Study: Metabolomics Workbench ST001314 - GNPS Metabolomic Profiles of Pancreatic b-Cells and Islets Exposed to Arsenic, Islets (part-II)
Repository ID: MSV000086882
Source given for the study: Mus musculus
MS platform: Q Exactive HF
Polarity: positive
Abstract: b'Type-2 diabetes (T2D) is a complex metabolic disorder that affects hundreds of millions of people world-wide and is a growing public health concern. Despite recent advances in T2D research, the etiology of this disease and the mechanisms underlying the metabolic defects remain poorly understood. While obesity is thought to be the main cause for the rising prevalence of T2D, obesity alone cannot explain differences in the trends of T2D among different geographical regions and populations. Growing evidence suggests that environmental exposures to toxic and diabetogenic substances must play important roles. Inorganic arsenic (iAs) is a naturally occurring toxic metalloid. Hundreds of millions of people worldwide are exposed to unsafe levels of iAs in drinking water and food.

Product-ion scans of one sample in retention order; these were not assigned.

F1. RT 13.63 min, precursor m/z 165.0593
strong (>30%): 84.9596 120.0200
medium (5-30%): 70.9802 91.9396 102.0093 102.9702 104.9483 105.9650 106.9637 116.9857 119.0190 120.9805 121.0164 134.9965 138.0305 152.9692
weak (<5%): 87.9935 104.9633 106.0040 122.9582 134.0356 138.9534

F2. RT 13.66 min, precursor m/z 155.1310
strong (>30%): 113.0188 141.0135
medium (5-30%): 60.0809 95.0084 99.0031 106.9433 108.9590 122.9748 123.0035 127.0344
weak (<5%): 80.9927 90.9032 108.9901 120.9602 124.9536

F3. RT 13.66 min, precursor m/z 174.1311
strong (>30%): 98.9594 160.0139 174.1286
medium (5-30%): 118.0675 132.0812 142.9497 159.0154 160.9607 161.0099
weak (<5%): 57.0701 84.9438 96.9634 114.9642 116.9674 117.9662 122.0091 130.9821 131.9823 132.9789 145.9978 157.9988 159.1038

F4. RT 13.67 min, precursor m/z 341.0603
strong (>30%): 341.0580
medium (5-30%): 295.0276 309.1851
weak (<5%): 90.9770 310.9106 327.1979

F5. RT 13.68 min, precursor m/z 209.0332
strong (>30%): 84.9595
medium (5-30%): 102.9700 144.9846 162.9953 177.0071
weak (<5%): 98.9863 100.9581 120.9809 162.9592 181.0033

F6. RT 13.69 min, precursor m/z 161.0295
strong (>30%): 115.0144 127.0343 129.0300
medium (5-30%): 96.9375 113.0187 114.9480 119.0166 132.9583 133.0248 146.9730 147.0150 147.0406
weak (<5%): 97.0036

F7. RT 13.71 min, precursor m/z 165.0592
strong (>30%): 84.9596 104.9482 120.0200
medium (5-30%): 70.9802 91.9394 102.0095 102.9702 105.9649 106.9637 116.9857 119.0188 120.9805 121.0164 134.9962 138.0305 152.9692
weak (<5%): 69.9829 88.9904 104.9633 106.0040 122.9581 134.0355

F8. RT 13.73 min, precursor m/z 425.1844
strong (>30%): 84.9596 375.1470 393.1578
medium (5-30%): 259.1699 277.0744 295.0853 317.1439 335.1530 337.0947 347.1551 355.1034 365.1651 376.1516 394.1613 407.1709 411.1680
weak (<5%): 102.9704 203.1077 281.0355 309.0995 357.1469

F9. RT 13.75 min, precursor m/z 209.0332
strong (>30%): 84.9596
medium (5-30%): 102.9702 144.9845 162.9955 177.0069
weak (<5%): 98.9863 100.9581 120.9805 162.9593 181.0040

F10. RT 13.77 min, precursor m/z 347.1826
strong (>30%): 84.9596 297.1732 315.1842 347.1821
medium (5-30%): 102.9696 279.1618 333.2016
weak (<5%): 83.0850 316.1874 329.1987

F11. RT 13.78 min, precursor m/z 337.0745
strong (>30%): 337.0759
weak (<5%): 127.0366 129.0528 131.0485 204.0868 205.0902 218.8692 258.8607 308.9042

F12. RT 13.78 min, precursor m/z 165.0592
strong (>30%): 84.9596 104.9482 106.9637 120.0200
medium (5-30%): 70.9802 91.9395 102.0095 102.9702 116.9856 119.0189 120.9806 121.0163 134.9963 138.0305 152.9692
weak (<5%): 87.9937 88.9904 104.9633 105.9652 106.0042 122.9582 134.0353

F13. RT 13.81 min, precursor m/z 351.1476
strong (>30%): 84.9596 337.1311
medium (5-30%): 102.9704 204.0873 319.1183 338.1391
weak (<5%): 88.9528 218.8689

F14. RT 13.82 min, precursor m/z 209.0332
strong (>30%): 84.9597
medium (5-30%): 102.9702 144.9841 162.9956 177.0076
weak (<5%): 98.9864 100.9582 120.9808 162.9594 181.0026

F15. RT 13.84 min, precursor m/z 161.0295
strong (>30%): 115.0144 127.0344 129.0301
medium (5-30%): 96.9376 113.0187 114.9485 119.0167 132.9586 133.0249 146.9735 147.0147 147.0406
weak (<5%): 97.0037

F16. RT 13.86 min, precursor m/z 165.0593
strong (>30%): 84.9596 104.9482 106.9637 120.0200
medium (5-30%): 70.9802 88.9903 91.9396 102.0093 102.9702 104.9634 116.9858 119.0186 120.9808 121.0163 134.0355 134.9964 138.0304 152.9691
weak (<5%): 87.9936 105.9651 122.9585 138.9533

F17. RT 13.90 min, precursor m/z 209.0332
strong (>30%): 84.9596
medium (5-30%): 102.9702 144.9840 162.9957 177.0075
weak (<5%): 98.9865 100.9582 120.9806 181.0042

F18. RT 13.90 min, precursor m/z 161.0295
strong (>30%): 115.0144 127.0344 129.0301
medium (5-30%): 96.9375 113.0188 114.9483 119.0169 132.9586 133.0248 146.9734 147.0145 147.0405
weak (<5%): 97.0044

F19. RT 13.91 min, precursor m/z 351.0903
strong (>30%): 351.0908
medium (5-30%): 84.9598 204.0874 218.8690 220.8838 322.9184
weak (<5%): 55.0550 65.9911 90.9766 103.0543 128.1442 155.0609 191.0155 206.9281 220.9348 240.9986 258.8648 289.2468 312.0941 319.0716 319.2208 337.1339

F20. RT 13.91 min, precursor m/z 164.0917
strong (>30%): 88.9683 99.9351 101.0083 104.9633 117.9457 119.0189
medium (5-30%): 56.9424 68.9822 72.9370 74.9527 86.9927 87.9715 90.9476 105.9348 118.9427 122.9738 131.9614 132.9582 135.9567 137.0294 149.9725 150.9686

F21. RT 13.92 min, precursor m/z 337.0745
strong (>30%): 337.0748
weak (<5%): 172.1138 173.0953 204.0879 218.8656 258.8597 276.8752 308.9048 322.9222

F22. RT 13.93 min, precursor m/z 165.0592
strong (>30%): 84.9596 104.9482 106.9636 120.0198
medium (5-30%): 70.9801 91.9395 102.0092 102.9701 116.9857 119.0189 120.9804 121.0163 122.9583 134.0354 134.9964 138.0305 152.9688
weak (<5%): 56.9649 88.9903 104.9633 105.9649 106.0040

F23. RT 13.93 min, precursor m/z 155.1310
strong (>30%): 113.0188 141.0135
medium (5-30%): 60.0809 95.0082 99.0032 106.9434 108.9589 122.9750 123.0034 127.0342
weak (<5%): 90.9032 120.9602 124.9545

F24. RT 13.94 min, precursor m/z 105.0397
strong (>30%): 70.0653 88.0755
medium (5-30%): 60.0444 91.0242

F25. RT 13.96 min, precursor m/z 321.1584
strong (>30%): 229.1109 247.1212
medium (5-30%): 55.9347 72.9371 90.9475 211.1016 243.1275 261.1387 262.0938 265.1317 275.1122 276.1040 279.1496 289.1181 293.1196 294.1119
weak (<5%): 84.9600 129.9718 151.9780 248.1236 257.1063 290.1185

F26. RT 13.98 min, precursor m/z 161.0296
strong (>30%): 115.0146 127.0346 129.0302
medium (5-30%): 96.9376 113.0190 114.9483 119.0169 132.9588 133.0250 146.9735 147.0149 147.0407
weak (<5%): 97.0039

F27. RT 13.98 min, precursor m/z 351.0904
strong (>30%): 351.0887
medium (5-30%): 204.0868 218.8695 322.9079
weak (<5%): 81.9301 84.9592 90.9763 139.0150 145.0651 155.0592 191.0169 219.8685 220.8817 258.8627 274.9794 276.8687 282.9095 308.9029 319.0713 319.2217 323.9143

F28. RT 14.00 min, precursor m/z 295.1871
strong (>30%): 60.0810 295.1850
medium (5-30%): 84.9594 174.9004 192.9097 248.9010 266.9115
weak (<5%): 208.8810 220.9028 230.8899 236.8753 249.9063 254.8850 263.1955 280.9199

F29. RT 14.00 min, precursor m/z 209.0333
strong (>30%): 84.9597
medium (5-30%): 102.9701 144.9845 162.9953 177.0072
weak (<5%): 98.9862 100.9583 120.9807 162.9592 181.0039

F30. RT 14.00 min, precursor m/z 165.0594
strong (>30%): 84.9596 104.9482 106.9636 120.0199
medium (5-30%): 70.9801 91.9397 102.0092 102.9701 105.9651 116.9857 119.0187 120.9804 121.0163 122.9584 134.0355 134.9962 138.0304 152.9691
weak (<5%): 87.9933 88.9904 104.9633 138.9531

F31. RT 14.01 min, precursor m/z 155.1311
strong (>30%): 113.0188 141.0135
medium (5-30%): 60.0809 95.0079 99.0032 106.9434 108.9590 122.9749 123.0034 127.0345
weak (<5%): 80.9929 108.9874 120.9595 124.9537 136.9545

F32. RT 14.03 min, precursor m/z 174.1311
strong (>30%): 160.0139 174.1285
medium (5-30%): 98.9594 118.0673 132.0812 160.9612 161.0100
weak (<5%): 84.9437 88.0215 114.9650 116.9666 117.9659 118.9631 130.9828 131.9820 132.9787 142.9492 145.0877 145.9984 157.9978 159.0153 159.1038

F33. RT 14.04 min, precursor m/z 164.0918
strong (>30%): 88.9683 99.9351 101.0083 104.9634 117.9457 119.0189
medium (5-30%): 68.9822 72.9371 74.9528 86.9528 86.9926 87.9715 90.9476 105.9347 118.9429 122.9739 131.9614 132.9583 135.9565 137.0294 149.9726 150.9689

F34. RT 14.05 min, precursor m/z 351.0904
strong (>30%): 351.0895
medium (5-30%): 204.0868 322.9063
weak (<5%): 84.9589 90.9761 103.0541 188.9155 191.0140 202.8700 218.8682 220.8843 276.8701 282.9039 308.9016 319.0758 319.2198 323.9147 337.1289

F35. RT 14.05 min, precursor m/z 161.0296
strong (>30%): 115.0145 127.0345 129.0301
medium (5-30%): 96.9375 113.0187 119.0169 132.9586 133.0247 146.9737 147.0150 147.0409
weak (<5%): 97.0040 114.9485

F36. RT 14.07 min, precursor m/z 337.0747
strong (>30%): 337.0749
weak (<5%): 173.0962 195.0991 204.9317 218.8687 220.8826 221.2779 258.8604 276.8763 290.8881 308.9036 322.9193

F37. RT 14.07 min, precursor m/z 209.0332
strong (>30%): 84.9597
medium (5-30%): 102.9702 144.9847 162.9956 177.0108
weak (<5%): 98.9867 100.9583 116.9860 120.9810 162.9593 181.0033

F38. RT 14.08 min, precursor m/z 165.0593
strong (>30%): 84.9596 104.9482 106.9637 120.0199
medium (5-30%): 70.9801 87.9935 88.9902 91.9396 102.0092 102.9702 104.9633 106.0041 116.9858 119.0187 120.9808 121.0163 122.9587 134.0355 134.9962 138.0304 152.9691
weak (<5%): 105.9651

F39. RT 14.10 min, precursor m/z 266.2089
strong (>30%): 266.2125
medium (5-30%): 56.9649 71.9517 206.9266 224.9365 237.9079 253.1108
weak (<5%): 84.9591 92.9862 131.0014 140.8939 158.9054 160.0974 176.9160 188.9165 219.0183 220.9436 221.9969 235.1014 238.9530 241.1093 251.9226

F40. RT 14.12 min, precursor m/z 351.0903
strong (>30%): 351.0904
medium (5-30%): 204.0882
weak (<5%): 84.9594 90.9766 145.0664 155.0601 191.0165 218.8675 219.8709 220.8834 225.0516 258.8642 263.0582 274.9764 276.8671 281.0697 295.0739 319.0784 319.2231 322.9222

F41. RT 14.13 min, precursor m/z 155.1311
strong (>30%): 113.0188 141.0134
medium (5-30%): 60.0809 95.0081 99.0032 106.9435 108.9588 122.9748 123.0033 127.0343
weak (<5%): 80.9926 120.9587 124.9539 136.9543

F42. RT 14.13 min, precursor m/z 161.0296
strong (>30%): 115.0145 127.0345 129.0302
medium (5-30%): 96.9375 113.0187 114.9484 119.0177 132.9587 133.0251 133.0636 146.9734 147.0148 147.0407
weak (<5%): 97.0039

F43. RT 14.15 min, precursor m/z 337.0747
strong (>30%): 337.0745
weak (<5%): 84.9593 92.0566 110.8747 144.9975 173.0949 204.0869 204.9346 218.8693 219.8696 220.8829 258.8638 276.8731 291.1243 305.1179 305.2120 308.8938 322.9210 323.1168

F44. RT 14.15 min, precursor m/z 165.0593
strong (>30%): 84.9597 104.9483 106.9637 120.0200
medium (5-30%): 70.9802 88.9904 91.9398 102.0094 102.9703 106.0042 116.9858 119.0190 120.9806 121.0164 122.9579 134.0354 134.9964 138.0305 152.9693
weak (<5%): 87.9934 104.9633 139.0270

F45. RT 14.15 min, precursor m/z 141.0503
strong (>30%): 113.0188 127.0345
medium (5-30%): 95.0085 96.9627

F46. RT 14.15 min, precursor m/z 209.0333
strong (>30%): 84.9596
medium (5-30%): 102.9702 144.9840 162.9952 177.0074
weak (<5%): 98.9865 100.9584 120.9810 162.9591

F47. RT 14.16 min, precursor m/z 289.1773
strong (>30%): 90.9766 201.0885 289.1734
medium (5-30%): 84.9597 220.9346 242.9293 247.1236 258.0959 261.1400
weak (<5%): 202.0916 260.9348 265.1325 279.1493

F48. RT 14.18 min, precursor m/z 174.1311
strong (>30%): 98.9595 160.0140 174.1293
medium (5-30%): 118.0676 132.0812 142.9496 160.9609 161.0100
weak (<5%): 57.0702 84.9440 88.0218 114.9644 116.9668 117.9658 130.9827 131.9822 132.9795 145.0887 145.9976 157.9975 159.0151 159.1039

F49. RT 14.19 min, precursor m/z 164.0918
strong (>30%): 88.9683 99.9350 101.0082 104.9633 117.9456 119.0188
medium (5-30%): 56.9424 68.9821 72.9371 74.9527 86.9926 87.9714 90.9476 105.9345 118.9428 122.9737 131.9613 132.9581 135.9563 137.0295 149.9723 150.9687

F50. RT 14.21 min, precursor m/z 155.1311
strong (>30%): 113.0188 141.0136
medium (5-30%): 60.0810 95.0083 99.0031 106.9434 108.9590 122.9747 123.0031 127.0345
weak (<5%): 80.9928 90.9034 108.9901 120.9593 124.9540 136.9538

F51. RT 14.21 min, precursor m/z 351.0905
strong (>30%): 351.0895
medium (5-30%): 204.0884
weak (<5%): 84.9599 90.9762 171.9627 218.8684 219.8713 220.8820 258.8633 276.8642 282.9090 319.2190 322.9213

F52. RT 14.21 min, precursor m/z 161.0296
strong (>30%): 115.0145 127.0345 129.0301
medium (5-30%): 96.9377 113.0188 114.9484 119.0171 132.9587 133.0248 146.9734 147.0148 147.0402
weak (<5%): 97.0037

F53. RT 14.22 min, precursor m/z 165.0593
strong (>30%): 84.9597 104.9483 106.9637 120.0200
medium (5-30%): 70.9803 87.9935 88.9904 91.9397 102.0092 102.9702 104.9633 106.0041 116.9857 119.0190 120.9807 121.0164 122.9576 134.0356 134.9962 138.0306 138.9533 152.9694

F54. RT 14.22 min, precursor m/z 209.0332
strong (>30%): 84.9597
medium (5-30%): 102.9702 144.9838 162.9946 177.0099
weak (<5%): 98.9866 100.9584 120.9809 162.9590 181.0034

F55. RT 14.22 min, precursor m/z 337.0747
strong (>30%): 337.0750
weak (<5%): 84.9595 204.0880 218.8682 219.8710 220.8849 258.8626 276.8732 308.8942 309.9022 322.0531 322.9241 323.1196

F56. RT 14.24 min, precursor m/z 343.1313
strong (>30%): 343.1302
medium (5-30%): 240.2315 311.1546 315.8841
weak (<5%): 84.9593 105.0334 125.9853 163.0745 237.0781 282.2792 285.8748 297.1784 297.8735 315.1933 329.1660 329.8988

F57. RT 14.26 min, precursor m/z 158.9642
strong (>30%): 90.9767 113.0188 127.0346
medium (5-30%): 72.0443 94.9427 96.9619 103.0938 110.9395 112.9537 114.0543 131.0830 144.9774
weak (<5%): 58.0650 81.0690 94.8978 95.0072 98.9835 99.0023 99.0426 126.9238 130.9625 144.9352

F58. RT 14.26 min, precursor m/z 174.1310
strong (>30%): 98.9594 160.0139 174.1291
medium (5-30%): 118.0670 132.0812 142.9494 160.9609 161.0098
weak (<5%): 84.9438 88.0218 96.9634 114.9644 116.9666 117.9659 130.9827 131.9826 132.9783 145.0886 145.9980 157.9985 159.0157 159.1041

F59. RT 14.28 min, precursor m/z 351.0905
strong (>30%): 351.0914
medium (5-30%): 204.0879
weak (<5%): 90.9768 191.0173 202.8757 218.8695 220.8860 276.8675 282.9058 304.9351 319.2191 322.9227

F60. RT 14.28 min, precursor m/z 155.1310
strong (>30%): 106.9433 108.9588 113.0187 141.0134
medium (5-30%): 60.0809 95.0082 99.0031 122.9748 123.0033 127.0344
weak (<5%): 80.9927 108.9898 120.9589 124.9536

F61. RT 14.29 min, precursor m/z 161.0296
strong (>30%): 115.0146 127.0345 129.0302
medium (5-30%): 96.9377 113.0188 114.9483 132.9586 133.0247 146.9738 147.0148 147.0407
weak (<5%): 97.0040 119.0171

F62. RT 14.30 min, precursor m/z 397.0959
strong (>30%): 91.0542 253.0744 279.0536 297.0639
medium (5-30%): 131.0380 149.0483 197.0121 235.0642 271.0845 311.0795 397.0947
weak (<5%): 179.0019 261.0427 267.0895 293.0699 298.0663 313.0378

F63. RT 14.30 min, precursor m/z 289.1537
strong (>30%): 90.9766 289.1556
medium (5-30%): 84.9597 220.9340 233.0894 242.9276 258.0966
weak (<5%): 52.9490 201.0887 214.9341 224.9216 243.9269 247.1234 260.9387 261.1365 265.1301
